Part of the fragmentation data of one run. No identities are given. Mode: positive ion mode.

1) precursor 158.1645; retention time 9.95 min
M/Z: 72.0807,87.0916,112.0759,113.0597,113.0713,114.0551,114.0914,140.1071,141.1387
relative abundance: 0.023,0.018,0.016,0.102,0.014,0.015,0.321,1.000,0.035

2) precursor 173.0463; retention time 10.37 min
M/Z: 56.0320,64.0598,64.9838,65.9408,81.9175,86.0837,111.0441,113.8629,114.0914,145.0434,148.9890,155.0703,155.1176,159.1510,160.8815
relative abundance: 0.049,0.060,0.061,0.052,0.049,0.091,0.219,0.065,0.158,0.075,0.072,1.000,0.132,0.056,0.056

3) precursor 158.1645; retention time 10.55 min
M/Z: 54.0267,66.0686,72.0807,76.9344,83.0681,87.0916,89.8667,97.0652,99.0037,112.0757,112.1117,113.0597,114.0914,116.9415,123.0629,138.0686,140.0708,140.1071
relative abundance: 0.011,0.011,0.028,0.012,0.011,0.018,0.011,0.011,0.012,0.030,0.014,0.140,0.391,0.011,0.012,0.011,0.016,1.000

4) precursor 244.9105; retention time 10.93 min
M/Z: 85.0760,120.0237,138.0342,163.9944,164.9975,165.9924,180.9601,202.0404,219.8860,224.9255,226.9231,227.8843,242.9354,244.9090
relative abundance: 0.139,0.280,0.042,0.997,0.013,1.000,0.010,0.020,0.012,0.013,0.194,0.069,0.017,0.011

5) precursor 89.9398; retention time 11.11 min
M/Z: 59.9474,68.9934,72.0810,77.0095,77.0112,77.9987,82.9965,85.8907,85.9780,87.0040
relative abundance: 0.049,0.182,0.052,0.047,0.046,1.000,0.531,0.048,0.043,0.710

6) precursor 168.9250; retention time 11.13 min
M/Z: 58.0647,119.9510,120.0237,123.0555,127.0086,137.9533,138.0342,138.9521,141.0661,142.0079,147.9572,149.9068,149.9199,150.9146,159.9480,159.9583,160.9468,168.9251
relative abundance: 0.030,0.015,1.000,0.014,0.016,0.063,0.032,0.035,0.041,0.018,0.027,0.028,0.017,0.069,0.055,0.044,0.037,0.528

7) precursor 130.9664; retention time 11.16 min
M/Z: 72.9371,86.0180,89.9398,112.9559,120.0237,121.0046,130.9665
relative abundance: 0.010,0.016,0.032,1.000,0.288,0.070,0.569

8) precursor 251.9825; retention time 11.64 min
M/Z: 120.0237,146.9613,177.9824,189.9825,206.9343,207.8929,207.9933,208.8770,208.9009,208.9439,210.9232,223.9882,226.8876,233.9034,233.9724,234.0457,234.9231,251.9829
relative abundance: 0.202,0.012,0.030,0.021,0.023,0.023,0.017,0.394,0.024,0.026,0.011,0.025,0.021,0.022,0.753,0.014,0.071,1.000

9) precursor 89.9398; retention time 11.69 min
M/Z: 58.0642,58.9519,68.9935,70.9947,76.1017,77.9987,82.9965,87.0040
relative abundance: 0.031,0.029,0.151,0.031,0.032,1.000,0.807,0.558

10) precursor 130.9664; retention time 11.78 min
M/Z: 89.9398,112.9559,120.0237,121.0047,130.9665
relative abundance: 0.035,1.000,0.168,0.011,0.583

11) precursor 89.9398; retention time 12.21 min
M/Z: 50.0261,52.9428,64.0640,68.9933,77.9987,79.9962,82.9965,87.0040
relative abundance: 0.029,0.021,0.022,0.082,1.000,0.027,0.433,0.494

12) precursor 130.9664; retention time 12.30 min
M/Z: 89.9398,112.9558,120.0236,130.9665
relative abundance: 0.034,1.000,0.118,0.574

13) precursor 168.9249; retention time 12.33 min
M/Z: 105.9348,119.9511,120.0237,123.9454,124.1116,125.9737,127.0394,127.9631,135.0556,136.0632,142.0078,149.9066,150.9145,150.9273,151.0872,151.1230,152.0582,168.9251
relative abundance: 0.041,0.031,0.817,0.024,0.015,0.022,0.016,0.024,0.025,0.244,0.024,0.051,0.091,0.014,0.014,0.014,0.034,1.000

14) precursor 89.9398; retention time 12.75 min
M/Z: 53.9703,59.0139,64.0184,68.9935,77.9987,80.9500,82.9965,87.0040
relative abundance: 0.042,0.040,0.040,0.130,1.000,0.035,0.566,0.516

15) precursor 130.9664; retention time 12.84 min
M/Z: 89.9398,112.9558,120.0236,130.9665
relative abundance: 0.036,1.000,0.134,0.552

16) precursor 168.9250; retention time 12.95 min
M/Z: 119.9510,120.0237,124.0758,125.9736,135.0554,136.0632,137.0347,138.0343,140.9744,141.0659,142.0079,149.9068,149.9187,150.9146,151.0759,151.0867,152.0582,168.9251
relative abundance: 0.060,0.760,0.080,0.037,0.094,0.931,0.030,0.058,0.040,0.052,0.036,0.033,0.034,0.113,0.034,0.033,0.165,1.000

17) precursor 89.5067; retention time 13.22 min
M/Z: 60.0681,61.9577,68.9934,72.9347,75.9381,77.9987,82.9965,83.0564,87.0040,87.9031
relative abundance: 0.021,0.027,0.150,0.034,0.025,1.000,0.736,0.026,0.685,0.026

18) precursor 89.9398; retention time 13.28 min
M/Z: 68.9934,71.0481,77.9987,82.9965,87.0040
relative abundance: 0.144,0.021,1.000,0.516,0.423

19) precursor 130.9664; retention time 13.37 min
M/Z: 89.9398,112.9558,120.0236,130.9665
relative abundance: 0.031,1.000,0.101,0.553

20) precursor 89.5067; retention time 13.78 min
M/Z: 53.9296,56.9039,59.0563,68.9934,77.0011,77.9987,78.9622,79.0095,81.0070,82.9964,87.0040
relative abundance: 0.023,0.025,0.022,0.144,0.051,1.000,0.028,0.025,0.032,0.615,0.559

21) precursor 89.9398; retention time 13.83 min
M/Z: 55.8931,57.9478,68.9933,74.9586,77.9987,82.0489,82.9965,87.0040
relative abundance: 0.029,0.033,0.132,0.034,1.000,0.030,0.627,0.508

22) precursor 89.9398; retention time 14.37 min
M/Z: 62.9692,68.9935,74.0420,77.9987,78.9979,79.1123,82.9964,87.0040
relative abundance: 0.017,0.082,0.021,1.000,0.021,0.023,0.493,0.481

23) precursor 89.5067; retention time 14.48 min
M/Z: 50.9188,51.8950,68.9934,72.0809,73.0520,74.9606,77.0009,77.9986,82.9965,87.0040
relative abundance: 0.033,0.031,0.117,0.038,0.033,0.037,0.053,1.000,0.619,0.606

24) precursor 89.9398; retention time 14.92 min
M/Z: 68.9934,77.9987,82.9965,87.0040
relative abundance: 0.155,1.000,0.510,0.578

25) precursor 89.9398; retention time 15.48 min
M/Z: 68.9935,74.0621,77.9987,82.9964,84.0508,87.0040
relative abundance: 0.101,0.036,1.000,0.737,0.039,0.499

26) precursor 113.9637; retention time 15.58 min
M/Z: 69.8777,72.9370,87.0552,89.9671,91.9554,96.0810,105.9344
relative abundance: 0.292,1.000,0.650,0.341,0.355,0.754,0.397

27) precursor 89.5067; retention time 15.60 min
M/Z: 57.9576,67.0051,68.9933,72.9351,77.9987,78.8960,82.9964,87.0040
relative abundance: 0.036,0.030,0.133,0.045,1.000,0.033,0.502,0.497

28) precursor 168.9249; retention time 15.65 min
M/Z: 72.9350,119.9509,120.0236,123.9451,124.0758,125.9737,127.0394,136.0632,138.0336,141.0658,141.1021,141.1389,150.9148,151.0756,151.0867,152.0581,157.0454,168.9251
relative abundance: 0.027,0.061,0.998,0.038,0.095,0.077,0.030,0.281,0.025,0.040,0.032,0.033,0.087,0.027,0.166,0.039,0.026,1.000

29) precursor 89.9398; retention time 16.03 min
M/Z: 62.0003,68.9934,77.9987,82.9965,87.0040
relative abundance: 0.024,0.103,1.000,0.535,0.479

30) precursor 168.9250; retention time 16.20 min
M/Z: 105.9347,119.9510,120.0236,123.0804,123.9454,124.0757,125.9738,127.0390,136.0631,138.0342,141.0658,149.9061,150.9144,151.0750,152.0584,152.9615,157.0460,168.9250
relative abundance: 0.027,0.030,0.282,0.020,0.016,0.045,0.047,0.031,0.130,0.019,0.045,0.027,0.089,0.021,0.015,0.013,0.020,1.000

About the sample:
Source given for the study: environmental samples
Mass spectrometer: LTQ Orbitrap Velos Pro
Setting: West Elk stream
Health: hydraulic fracturing unimpacted
Treatment: DBNPA biocide
Microcosm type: biotic
Time: day 21
Material: stream water
Data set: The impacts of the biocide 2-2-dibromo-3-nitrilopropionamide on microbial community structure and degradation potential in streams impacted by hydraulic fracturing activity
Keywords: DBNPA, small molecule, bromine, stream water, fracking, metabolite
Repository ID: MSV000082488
